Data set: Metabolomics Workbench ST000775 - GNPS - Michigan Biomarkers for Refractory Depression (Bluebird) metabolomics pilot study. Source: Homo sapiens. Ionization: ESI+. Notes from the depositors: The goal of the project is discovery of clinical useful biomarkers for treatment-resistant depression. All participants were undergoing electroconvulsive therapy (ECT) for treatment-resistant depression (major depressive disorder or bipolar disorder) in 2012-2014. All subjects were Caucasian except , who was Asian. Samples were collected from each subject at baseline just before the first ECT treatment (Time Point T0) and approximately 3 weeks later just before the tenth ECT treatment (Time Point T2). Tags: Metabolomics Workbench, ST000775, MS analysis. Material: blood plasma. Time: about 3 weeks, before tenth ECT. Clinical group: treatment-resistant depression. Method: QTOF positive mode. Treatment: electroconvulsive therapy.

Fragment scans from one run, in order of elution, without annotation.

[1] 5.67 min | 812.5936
| m/z | rel. int. |
|---|---|
| 184.0730 | 13 |
| 627.5253 | 2 |
| 752.5183 | 3 |
| 754.5386 | 100 |
| 812.5914 | 31 |

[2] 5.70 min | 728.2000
| m/z | rel. int. |
|---|---|
| 86.0969 | 1 |
| 125.0014 | 2 |
| 184.0733 | 100 |
| 185.0756 | 10 |
| 599.5143 | 5 |
| 710.5826 | 6 |

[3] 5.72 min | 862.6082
| m/z | rel. int. |
|---|---|
| 184.0738 | 12 |
| 802.5269 | 1 |
| 804.5530 | 100 |
| 844.6159 | 1 |
| 862.6082 | 18 |

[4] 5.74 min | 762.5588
| m/z | rel. int. |
|---|---|
| 184.0739 | 34 |
| 185.0793 | 1 |
| 502.3303 | 2 |
| 573.4831 | 4 |
| 579.5085 | 3 |
| 621.4883 | 100 |
| 702.3223 | 2 |
| 703.4747 | 3 |
| 703.5701 | 2 |
| 704.5177 | 6 |
| 704.5680 | 15 |
| 756.5341 | 2 |

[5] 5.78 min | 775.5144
| m/z | rel. int. |
|---|---|
| 184.0724 | 91 |
| 185.0749 | 12 |
| 339.2880 | 5 |
| 476.3040 | 17 |
| 476.3276 | 11 |
| 502.3326 | 31 |
| 573.4952 | 5 |
| 592.5036 | 6 |
| 592.5270 | 11 |
| 616.1404 | 3 |
| 699.5686 | 13 |
| 703.5778 | 5 |
| 716.4973 | 29 |
| 716.5428 | 3 |
| 717.5963 | 100 |
| 757.5490 | 7 |
| 773.1065 | 7 |

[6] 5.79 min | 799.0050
| m/z | rel. int. |
|---|---|
| 86.1026 | 5 |
| 124.9984 | 7 |
| 184.0700 | 100 |
| 217.0183 | 64 |
| 217.0322 | 38 |
| 411.0270 | 44 |
| 411.0459 | 73 |
| 411.0586 | 14 |
| 411.0670 | 51 |
| 587.0432 | 32 |
| 605.0693 | 47 |
| 605.0957 | 14 |
| 735.4572 | 16 |
| 758.5485 | 24 |
| 780.5467 | 25 |
| 794.5376 | 33 |

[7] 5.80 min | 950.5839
| m/z | rel. int. |
|---|---|
| 184.0729 | 10 |
| 756.5541 | 100 |
| 950.5812 | 24 |

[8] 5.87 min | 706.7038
| m/z | rel. int. |
|---|---|
| 86.0976 | 2 |
| 125.0003 | 3 |
| 184.0738 | 100 |
| 185.0766 | 48 |
| 186.0780 | 39 |
| 187.0810 | 6 |
| 688.5756 | 4 |
| 703.5767 | 2 |
| 704.3190 | 2 |

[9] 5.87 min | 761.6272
| m/z | rel. int. |
|---|---|
| 184.0739 | 31 |
| 685.5657 | 1 |
| 703.5752 | 100 |
| 761.6254 | 13 |

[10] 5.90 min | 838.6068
| m/z | rel. int. |
|---|---|
| 184.0739 | 13 |
| 780.5530 | 100 |
| 838.6093 | 15 |

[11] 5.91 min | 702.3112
| m/z | rel. int. |
|---|---|
| 124.9993 | 3 |
| 133.0963 | 5 |
| 184.0765 | 100 |
| 185.0701 | 12 |
| 223.0610 | 5 |
| 281.0510 | 6 |
| 341.0162 | 6 |
| 429.0701 | 2 |
| 503.2994 | 8 |
| 503.3167 | 3 |

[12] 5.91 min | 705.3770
| m/z | rel. int. |
|---|---|
| 86.0977 | 2 |
| 125.0008 | 4 |
| 184.0745 | 100 |
| 185.0774 | 41 |
| 186.0789 | 18 |
| 687.5643 | 7 |
| 703.3240 | 3 |
